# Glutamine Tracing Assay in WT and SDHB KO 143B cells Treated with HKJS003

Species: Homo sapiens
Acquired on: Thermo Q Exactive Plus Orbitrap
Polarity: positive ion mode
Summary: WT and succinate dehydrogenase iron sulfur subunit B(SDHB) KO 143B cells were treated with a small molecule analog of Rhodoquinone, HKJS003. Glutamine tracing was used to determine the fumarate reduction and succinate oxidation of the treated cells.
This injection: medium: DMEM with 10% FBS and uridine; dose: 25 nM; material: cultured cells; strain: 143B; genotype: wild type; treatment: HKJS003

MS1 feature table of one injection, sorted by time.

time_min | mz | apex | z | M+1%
2.72 | 398.174 | 2.4e4 | - | -
2.72 | 405.200 | 2.3e4 | - | -
2.74 | 246.076 | 3.8e5 | 1 | 16
2.74 | 267.145 | 2.5e5 | 1 | 15
2.74 | 560.471 | 8.0e4 | - | -
2.74 | 154.134 | 4.0e4 | - | -
2.74 | 188.111 | 3.7e4 | - | -
2.74 | 102.067 | 3.4e4 | - | -
2.74 | 167.118 | 3.1e4 | - | -
2.74 | 200.201 | 3.1e4 | - | -
2.74 | 198.017 | 2.5e4 | - | -
2.77 | 162.058 | 2.0e5 | - | -
2.77 | 168.138 | 4.6e4 | - | -
2.77 | 138.055 | 3.1e4 | - | -
2.79 | 512.416 | 4.1e4 | - | -
2.79 | 237.185 | 3.9e4 | - | -
2.79 | 439.382 | 3.8e4 | - | -
2.79 | 130.065 | 3.6e4 | - | -
2.79 | 133.105 | 3.5e4 | - | -
2.79 | 107.071 | 3.1e4 | - | -
2.79 | 184.133 | 2.6e4 | - | -
2.79 | 96.056 | 2.2e4 | - | -
2.82 | 131.156 | 4.9e4 | - | -
2.82 | 576.466 | 4.6e4 | - | -
2.82 | 184.181 | 3.0e4 | - | -
2.82 | 351.330 | 2.8e4 | - | -
2.82 | 197.129 | 2.4e4 | - | -
2.84 | 130.154 | 7.0e4 | - | -
2.84 | 332.331 | 5.7e4 | - | -
2.84 | 155.082 | 2.9e4 | - | -
2.84 | 217.162 | 2.6e4 | - | -
2.86 | 169.076 | 2.5e5 | - | -
2.86 | 130.164 | 7.9e4 | - | -
2.86 | 166.123 | 3.8e4 | - | -
2.86 | 84.064 | 3.7e4 | - | -
2.86 | 147.055 | 3.6e4 | - | -
2.86 | 89.108 | 3.4e4 | - | -
2.86 | 150.103 | 3.4e4 | - | -
2.86 | 395.356 | 3.0e4 | - | -
2.86 | 678.479 | 2.7e4 | - | -
2.86 | 339.264 | 2.7e4 | - | -
2.86 | 105.070 | 2.6e4 | - | -
2.86 | 255.232 | 2.3e4 | - | -
2.89 | 312.363 | 9.0e4 | - | -
2.89 | 291.102 | 5.2e4 | - | -
2.89 | 123.117 | 3.2e4 | - | -
2.89 | 140.069 | 2.7e4 | - | -
2.91 | 130.166 | 3.0e4 | - | -
2.94 | 89.060 | 6.0e4 | - | -
2.94 | 137.071 | 4.9e4 | - | -
2.94 | 234.185 | 3.8e4 | - | -
2.94 | 762.219 | 3.4e4 | - | -
2.96 | 168.123 | 6.8e4 | - | -
2.96 | 909.257 | 2.6e4 | - | -
2.99 | 218.081 | 1.1e5 | - | -
2.99 | 284.331 | 6.3e4 | - | -
2.99 | 137.082 | 3.8e4 | - | -
2.99 | 227.201 | 3.6e4 | - | -
2.99 | 533.443 | 3.2e4 | - | -
2.99 | 385.178 | 3.0e4 | - | -
2.99 | 230.175 | 3.0e4 | - | -
2.99 | 178.159 | 2.9e4 | - | -
2.99 | 135.103 | 2.7e4 | - | -
3.01 | 283.122 | 1.3e5 | - | -
3.01 | 432.281 | 3.5e4 | - | -
3.01 | 119.084 | 3.5e4 | - | -
3.01 | 546.401 | 3.0e4 | - | -
3.01 | 214.099 | 2.9e4 | - | -
3.01 | 509.185 | 2.8e4 | - | -
3.01 | 160.043 | 2.5e4 | - | -
3.03 | 299.094 | 2.8e5 | - | -
3.03 | 206.139 | 2.2e5 | - | -
3.03 | 161.071 | 1.3e5 | - | -
3.03 | 154.990 | 1.2e5 | - | -
3.03 | 263.082 | 6.3e4 | - | -
3.03 | 178.131 | 5.6e4 | - | -
3.03 | 296.044 | 5.1e4 | - | -
3.03 | 319.284 | 4.2e4 | - | -
3.03 | 96.064 | 2.8e4 | - | -
3.06 | 302.085 | 7.5e4 | - | -
3.06 | 439.382 | 4.6e4 | - | -
3.06 | 236.165 | 3.5e4 | - | -
3.06 | 515.413 | 3.4e4 | - | -
3.06 | 153.077 | 2.7e4 | - | -
3.08 | 149.096 | 2.5e4 | - | -
3.11 | 301.088 | 1.8e5 | - | -
3.11 | 137.059 | 6.8e4 | - | -
3.11 | 251.201 | 3.8e4 | - | -
3.11 | 260.186 | 3.6e4 | - | -
3.11 | 155.107 | 3.0e4 | - | -
3.11 | 152.017 | 2.7e4 | - | -
3.11 | 133.080 | 2.7e4 | - | -
3.11 | 133.105 | 2.6e4 | - | -
3.13 | 181.108 | 3.9e5 | 1 | 10
3.13 | 304.300 | 9.1e4 | - | -
3.13 | 171.186 | 7.5e4 | - | -
3.13 | 324.217 | 4.1e4 | - | -
3.16 | 906.259 | 6.7e4 | - | -
3.16 | 126.128 | 4.3e4 | - | -
3.16 | 483.409 | 4.2e4 | - | -
3.16 | 149.082 | 3.4e4 | - | -
3.16 | 163.123 | 3.0e4 | - | -
3.16 | 184.133 | 2.7e4 | - | -
3.16 | 101.060 | 2.6e4 | - | -
3.18 | 908.258 | 5.1e4 | - | -
3.18 | 108.081 | 5.0e4 | - | -
3.18 | 283.175 | 4.3e4 | - | -
3.18 | 556.442 | 4.0e4 | - | -
3.23 | 279.091 | 3.8e5 | 1 | 16
3.23 | 192.069 | 5.8e4 | - | -
3.23 | 180.991 | 4.3e4 | - | -
3.23 | 199.133 | 3.9e4 | - | -
3.23 | 187.108 | 3.3e4 | - | -
3.23 | 164.144 | 2.3e4 | - | -
3.25 | 146.060 | 2.0e5 | - | -
3.25 | 120.048 | 7.9e4 | - | -
3.25 | 102.067 | 3.1e4 | - | -
3.28 | 124.053 | 6.4e4 | - | -
3.28 | 164.082 | 4.2e4 | - | -
3.28 | 177.113 | 4.0e4 | - | -
3.28 | 180.138 | 3.8e4 | - | -
3.28 | 222.149 | 3.3e4 | - | -
3.28 | 234.222 | 3.1e4 | - | -
3.30 | 119.061 | 3.8e4 | - | -
3.30 | 405.200 | 3.0e4 | - | -
3.33 | 355.063 | 8.9e4 | - | -
3.33 | 236.060 | 4.9e4 | - | -
3.33 | 244.191 | 3.7e4 | - | -
3.33 | 198.113 | 2.9e4 | - | -
3.33 | 141.051 | 2.7e4 | - | -
3.33 | 201.160 | 2.6e4 | - | -
3.35 | 237.135 | 8.1e4 | - | -
3.35 | 118.091 | 5.0e4 | - | -
3.35 | 150.128 | 5.0e4 | - | -
3.35 | 399.027 | 4.5e4 | - | -
3.35 | 198.149 | 4.4e4 | - | -
3.35 | 130.050 | 3.4e4 | - | -
3.35 | 159.100 | 3.4e4 | - | -
3.35 | 571.461 | 2.9e4 | - | -
3.35 | 150.059 | 2.7e4 | - | -
3.35 | 152.118 | 2.6e4 | - | -
3.35 | 339.264 | 2.5e4 | - | -
3.35 | 170.154 | 2.4e4 | - | -
3.37 | 235.119 | 8.7e4 | - | -
3.37 | 119.049 | 7.5e4 | - | -
3.37 | 138.103 | 4.0e4 | - | -
3.37 | 83.086 | 3.8e4 | - | -
3.37 | 106.087 | 3.4e4 | - | -
3.37 | 251.201 | 2.9e4 | - | -
3.37 | 153.066 | 2.8e4 | - | -
3.37 | 167.083 | 2.4e4 | - | -
3.40 | 97.040 | 1.6e5 | - | -
3.40 | 139.098 | 1.2e5 | - | -
3.40 | 101.116 | 4.5e4 | - | -
3.40 | 458.121 | 4.1e4 | - | -
3.40 | 202.144 | 3.9e4 | - | -
3.40 | 123.092 | 3.3e4 | - | -
3.40 | 183.113 | 3.3e4 | - | -
3.40 | 395.356 | 3.1e4 | - | -
3.40 | 508.343 | 2.8e4 | - | -
3.42 | 148.043 | 2.8e5 | - | -
3.42 | 168.090 | 1.7e5 | - | -
3.42 | 130.154 | 7.0e4 | - | -
3.42 | 185.129 | 4.0e4 | - | -
3.42 | 612.183 | 3.6e4 | - | -
3.42 | 133.086 | 2.7e4 | - | -
3.42 | 314.269 | 2.7e4 | - | -
3.45 | 170.093 | 1.7e5 | - | -
3.45 | 105.045 | 1.0e5 | - | -
3.45 | 178.115 | 7.3e4 | - | -
3.45 | 160.097 | 3.3e4 | - | -
3.45 | 515.413 | 3.3e4 | - | -
3.45 | 135.081 | 3.2e4 | - | -
3.45 | 101.060 | 2.5e4 | - | -
3.47 | 178.130 | 8.1e4 | - | -
3.47 | 196.133 | 7.8e4 | - | -
3.47 | 168.102 | 3.1e4 | - | -
3.50 | 176.038 | 5.9e4 | - | -
3.50 | 91.095 | 3.7e4 | - | -
3.50 | 192.102 | 3.0e4 | - | -
3.50 | 115.095 | 2.7e4 | - | -
3.50 | 126.078 | 2.6e4 | - | -
3.52 | 478.108 | 6.7e4 | - | -
3.52 | 220.206 | 5.7e4 | - | -
3.52 | 132.081 | 5.1e4 | - | -
3.52 | 208.133 | 3.9e4 | - | -
3.52 | 188.129 | 3.3e4 | - | -
3.52 | 149.096 | 3.0e4 | - | -
3.52 | 772.620 | 2.8e4 | - | -
3.52 | 112.095 | 2.8e4 | - | -
3.52 | 151.035 | 2.7e4 | - | -
3.52 | 172.146 | 2.7e4 | - | -
3.54 | 188.092 | 4.7e4 | - | -
3.54 | 97.992 | 3.0e4 | - | -
3.54 | 181.097 | 2.6e4 | - | -
3.54 | 214.099 | 2.2e4 | - | -
3.57 | 91.055 | 2.6e5 | - | -
3.57 | 130.123 | 1.0e5 | - | -
3.57 | 179.120 | 5.8e4 | - | -
3.57 | 118.091 | 4.8e4 | - | -
